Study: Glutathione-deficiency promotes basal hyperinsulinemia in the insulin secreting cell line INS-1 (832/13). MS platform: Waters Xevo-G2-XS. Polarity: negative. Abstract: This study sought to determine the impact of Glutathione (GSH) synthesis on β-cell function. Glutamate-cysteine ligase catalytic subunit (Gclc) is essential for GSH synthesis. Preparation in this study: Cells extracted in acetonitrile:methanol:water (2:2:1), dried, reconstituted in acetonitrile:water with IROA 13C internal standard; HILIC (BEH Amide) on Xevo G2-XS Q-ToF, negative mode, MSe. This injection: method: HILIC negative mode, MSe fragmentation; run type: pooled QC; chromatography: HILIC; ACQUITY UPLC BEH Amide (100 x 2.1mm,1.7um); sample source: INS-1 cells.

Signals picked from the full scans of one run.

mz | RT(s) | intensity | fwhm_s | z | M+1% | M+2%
426.233 | 469 | 1.4e4 | 4 | - | - | -
517.473 | 469 | 1.4e4 | 4 | 2 | 78 | -
625.936 | 469 | 1.3e4 | 4 | - | - | -
217.004 | 469 | 1.2e4 | 8 | - | - | -
543.943 | 469 | 7.8e3 | 5 | - | - | -
347.109 | 469 | 7.8e3 | 4 | - | - | -
578.020 | 469 | 7.5e3 | 4 | - | - | -
1056.945 | 469 | 7.3e3 | 4 | - | - | -
607.921 | 469 | 7.3e3 | 4 | - | - | -
573.964 | 469 | 6.8e3 | 4 | - | - | -
392.901 | 469 | 6.4e3 | 4 | - | - | -
346.055 | 469 | 5.1e3 | 6 | - | - | -
312.462 | 469 | 5.0e3 | 5 | - | - | -
513.971 | 469 | 4.0e3 | 4 | - | - | -
524.957 | 469 | 3.9e3 | 4 | - | - | -
187.009 | 469 | 3.8e3 | 23 | - | - | -
545.967 | 469 | 3.7e3 | 6 | - | - | -
293.486 | 469 | 3.4e3 | 5 | - | - | -
311.467 | 469 | 2.9e3 | 5 | - | - | -
204.031 | 469 | 2.2e3 | 5 | - | - | -
386.928 | 470 | 1.5e4 | 4 | - | - | -
503.995 | 470 | 7.1e3 | 6 | - | - | -
297.048 | 470 | 2.8e3 | 5 | - | - | -
680.319 | 471 | 1.3e4 | 3 | - | - | -
1044.514 | 471 | 1.2e4 | 3 | - | - | -
1044.839 | 471 | 1.1e4 | 3 | - | - | -
469.202 | 471 | 5.7e3 | 7 | - | - | -
510.155 | 471 | 3.6e3 | 9 | - | - | -
196.060 | 472 | 5.9e4 | 4 | - | - | -
1138.896 | 472 | 3.9e4 | 3 | 3 | 191 | -
342.045 | 472 | 3.1e4 | 3 | - | - | -
156.077 | 472 | 1.9e4 | 4 | - | - | -
172.061 | 472 | 1.8e4 | 4 | - | - | -
380.026 | 472 | 1.5e4 | 3 | - | - | -
853.920 | 472 | 1.2e4 | 3 | 2 | 140 | -
702.070 | 472 | 9.1e3 | 4 | - | - | -
362.020 | 472 | 8.6e3 | 6 | - | - | -
198.040 | 472 | 5.1e3 | 4 | - | - | -
1187.101 | 472 | 4.1e3 | 4 | - | - | -
152.071 | 472 | 4.1e3 | 4 | - | - | -
374.156 | 472 | 3.1e3 | 5 | - | - | -
758.019 | 473 | 6.9e4 | 3 | 3 | 69 | -
446.943 | 473 | 4.3e4 | 3 | - | - | -
449.944 | 473 | 3.7e4 | 3 | - | - | -
327.051 | 473 | 2.7e4 | 4 | - | - | -
338.047 | 473 | 2.1e4 | 4 | - | - | -
1073.009 | 473 | 1.7e4 | 5 | 2 | 116 | -
179.122 | 473 | 6.3e3 | 6 | - | - | -
255.107 | 473 | 6.2e3 | 7 | - | - | -
293.062 | 473 | 3.2e3 | 4 | - | - | -
136.099 | 473 | 3.0e3 | 5 | - | - | -
644.155 | 474 | 5.8e3 | 5 | - | - | -
259.024 | 474 | 5.0e3 | 5 | - | - | -
1154.035 | 475 | 2.3e4 | 6 | 1 | 71 | -
494.971 | 475 | 8.8e3 | 5 | - | - | -
1155.536 | 475 | 8.6e3 | 3 | - | - | -
595.118 | 475 | 8.5e3 | 7 | - | - | -
543.143 | 475 | 7.8e3 | 5 | - | - | -
467.090 | 475 | 7.6e3 | 4 | - | - | -
525.956 | 475 | 5.1e3 | 6 | - | - | -
390.116 | 475 | 4.4e3 | 11 | - | - | -
158.924 | 476 | 6.6e4 | 5 | - | - | -
400.953 | 476 | 4.0e4 | 6 | - | - | -
812.040 | 476 | 3.9e4 | 3 | - | - | -
812.370 | 476 | 2.8e4 | 3 | - | - | -
812.710 | 476 | 1.3e4 | 5 | - | - | -
383.930 | 476 | 7.1e3 | 3 | - | - | -
371.928 | 476 | 5.6e3 | 5 | - | - | -
398.940 | 476 | 5.1e3 | 4 | - | - | -
585.965 | 476 | 4.0e3 | 7 | - | - | -
343.056 | 476 | 2.4e3 | 24 | - | - | -
372.959 | 477 | 6.8e4 | 4 | - | - | -
520.998 | 477 | 6.0e4 | 5 | - | - | -
520.014 | 477 | 1.7e4 | 5 | - | - | -
564.952 | 477 | 1.5e4 | 4 | - | - | -
218.945 | 477 | 1.3e4 | 5 | - | - | -
441.034 | 477 | 1.1e4 | 6 | - | - | -
355.935 | 477 | 1.1e4 | 4 | - | - | -
534.567 | 478 | 3.5e4 | 3 | - | - | -
373.945 | 478 | 3.1e4 | 3 | - | - | -
518.983 | 478 | 2.9e4 | 9 | - | - | -
606.075 | 478 | 2.6e4 | 13 | 1 | 19 | -
772.167 | 478 | 2.5e4 | 4 | - | - | -
236.904 | 478 | 1.5e4 | 6 | - | - | -
318.047 | 478 | 7.4e3 | 4 | - | - | -
254.914 | 478 | 6.8e3 | 5 | - | - | -
296.872 | 478 | 5.8e3 | 5 | - | - | -
314.881 | 478 | 5.5e3 | 4 | - | - | -
316.922 | 478 | 5.2e3 | 6 | - | - | -
252.924 | 478 | 4.2e3 | 6 | - | - | -
554.122 | 478 | 4.1e3 | 8 | - | - | -
433.119 | 478 | 4.1e3 | 6 | - | - | -
715.112 | 479 | 5.9e4 | 3 | - | - | -
1098.494 | 479 | 5.6e4 | 3 | - | - | -
621.167 | 479 | 3.7e4 | 5 | 1 | 24 | -
633.124 | 479 | 3.1e4 | 3 | - | - | -
306.072 | 479 | 2.6e4 | 9 | - | - | -
548.111 | 479 | 2.6e4 | 6 | - | - | -
749.184 | 479 | 1.8e4 | 6 | 1 | 49 | 27
667.064 | 479 | 1.3e4 | 3 | - | - | -
665.156 | 479 | 8.0e3 | 6 | - | - | -
482.099 | 479 | 5.4e3 | 9 | - | - | -
591.153 | 479 | 5.0e3 | 5 | - | - | -
637.158 | 479 | 4.5e3 | 9 | - | - | -
424.047 | 479 | 4.4e3 | 18 | - | - | -
297.044 | 479 | 2.4e3 | 20 | - | - | -
419.104 | 479 | 2.4e3 | 5 | - | - | -
495.957 | 480 | 1.3e4 | 11 | - | - | -
500.101 | 480 | 9.4e3 | 5 | 1 | 26 | -
753.175 | 480 | 8.0e3 | 6 | - | - | -
755.176 | 480 | 7.4e3 | 5 | - | - | -
567.191 | 480 | 6.9e3 | 7 | - | - | -
498.959 | 480 | 6.2e3 | 6 | - | - | -
563.121 | 480 | 5.3e3 | 13 | - | - | -
582.122 | 480 | 5.2e3 | 6 | - | - | -
246.061 | 480 | 4.7e3 | 8 | - | - | -
376.100 | 480 | 4.1e3 | 24 | - | - | -
411.115 | 480 | 4.0e3 | 6 | - | - | -
405.124 | 480 | 3.9e3 | 6 | - | - | -
415.991 | 480 | 3.1e3 | 8 | - | - | -
626.148 | 480 | 2.3e3 | 12 | - | - | -
425.080 | 481 | 6.2e4 | 35 | - | - | -
308.099 | 481 | 3.7e4 | 69 | - | - | -
402.010 | 481 | 2.3e4 | 5 | - | - | -
461.950 | 481 | 1.3e4 | 7 | - | - | -
217.119 | 481 | 1.3e4 | 4 | - | - | -
497.972 | 481 | 1.3e4 | 5 | - | - | -
132.029 | 481 | 1.2e4 | 67 | - | - | -
96.968 | 481 | 1.1e4 | 26 | - | - | -
669.152 | 481 | 8.7e3 | 5 | 1 | 31 | -
151.118 | 481 | 6.3e3 | 5 | - | - | -
204.050 | 481 | 6.1e3 | 14 | - | - | -
290.087 | 481 | 6.1e3 | 69 | - | - | -
257.008 | 481 | 6.0e3 | 8 | - | - | -
496.987 | 481 | 5.9e3 | 6 | - | - | -
609.189 | 481 | 5.5e3 | 4 | - | - | -
323.026 | 481 | 5.0e3 | 22 | - | - | -
662.160 | 481 | 3.3e3 | 7 | - | - | -
316.083 | 481 | 2.7e3 | 38 | - | - | -
310.097 | 481 | 2.7e3 | 5 | - | - | -
291.086 | 481 | 2.4e3 | 44 | - | - | -
370.054 | 481 | 2.3e3 | 8 | - | - | -
130.088 | 482 | 3.9e4 | 4 | - | - | -
352.969 | 483 | 5.7e4 | 4 | - | - | -
975.300 | 483 | 2.5e4 | 6 | - | - | -
442.015 | 483 | 2.1e4 | 6 | - | - | -
386.094 | 483 | 1.7e4 | 4 | - | - | -
328.923 | 483 | 1.7e4 | 9 | - | - | -
369.093 | 483 | 1.5e4 | 4 | - | - | -
653.157 | 483 | 1.3e4 | 5 | - | - | -
781.190 | 483 | 1.0e4 | 5 | - | - | -
435.124 | 483 | 1.0e4 | 18 | 1 | 25 | -
319.061 | 483 | 7.5e3 | 10 | - | - | -
209.030 | 483 | 6.2e3 | 18 | - | - | -
468.030 | 483 | 2.7e3 | 10 | - | - | -
166.979 | 483 | 2.6e3 | 12 | - | - | -
479.963 | 484 | 3.5e4 | 8 | - | - | -
280.101 | 484 | 1.2e4 | 20 | - | - | -
478.976 | 484 | 9.6e3 | 6 | - | - | -
227.099 | 484 | 6.2e3 | 7 | - | - | -
162.030 | 484 | 3.8e3 | 58 | - | - | -
118.041 | 484 | 3.4e3 | 8 | - | - | -
935.242 | 484 | 3.0e3 | 6 | - | - | -
241.025 | 484 | 2.7e3 | 18 | - | - | -
203.023 | 484 | 2.6e3 | 8 | - | - | -
176.934 | 485 | 2.7e4 | 8 | - | - | -
445.084 | 485 | 1.7e4 | 7 | - | - | -
480.088 | 485 | 7.0e3 | 4 | - | - | -
1125.485 | 485 | 6.9e3 | 3 | - | - | -
472.040 | 485 | 4.7e3 | 16 | - | - | -
469.156 | 485 | 4.2e3 | 5 | - | - | -
544.135 | 485 | 3.6e3 | 6 | - | - | -
642.168 | 485 | 3.0e3 | 6 | - | - | -
470.022 | 485 | 2.3e3 | 7 | - | - | -
181.023 | 485 | 2.3e3 | 6 | - | - | -
535.961 | 486 | 7.9e3 | 3 | - | - | -
186.039 | 486 | 3.3e3 | 21 | - | - | -
398.823 | 487 | 3.9e4 | 3 | - | - | -
329.004 | 487 | 5.5e3 | 7 | - | - | -
819.968 | 487 | 4.3e3 | 4 | - | - | -
1137.356 | 489 | 2.6e4 | 3 | 1 | 47 | -
398.122 | 489 | 7.8e3 | 22 | - | - | -
292.140 | 489 | 3.4e3 | 45 | - | - | -
552.993 | 489 | 3.3e3 | 7 | - | - | -
442.145 | 489 | 2.7e3 | 10 | - | - | -
427.078 | 490 | 6.2e3 | 30 | - | - | -
557.167 | 490 | 3.5e3 | 24 | - | - | -
405.126 | 490 | 2.9e3 | 21 | - | - | -
401.065 | 490 | 2.8e3 | 13 | - | - | -
159.113 | 491 | 1.2e4 | 4 | - | - | -
552.005 | 491 | 8.9e3 | 6 | - | - | -
401.069 | 491 | 3.1e3 | 44 | - | - | -
235.075 | 491 | 2.5e3 | 30 | - | - | -
1048.423 | 492 | 1.2e4 | 6 | - | - | -
415.094 | 492 | 4.3e3 | 34 | - | - | -
486.128 | 492 | 4.0e3 | 37 | 1 | 34 | -
254.914 | 492 | 2.6e3 | 14 | - | - | -
513.131 | 492 | 2.4e3 | 32 | - | - | -
1198.494 | 493 | 5.4e4 | 4 | - | - | -
242.101 | 493 | 2.8e3 | 13 | - | - | -
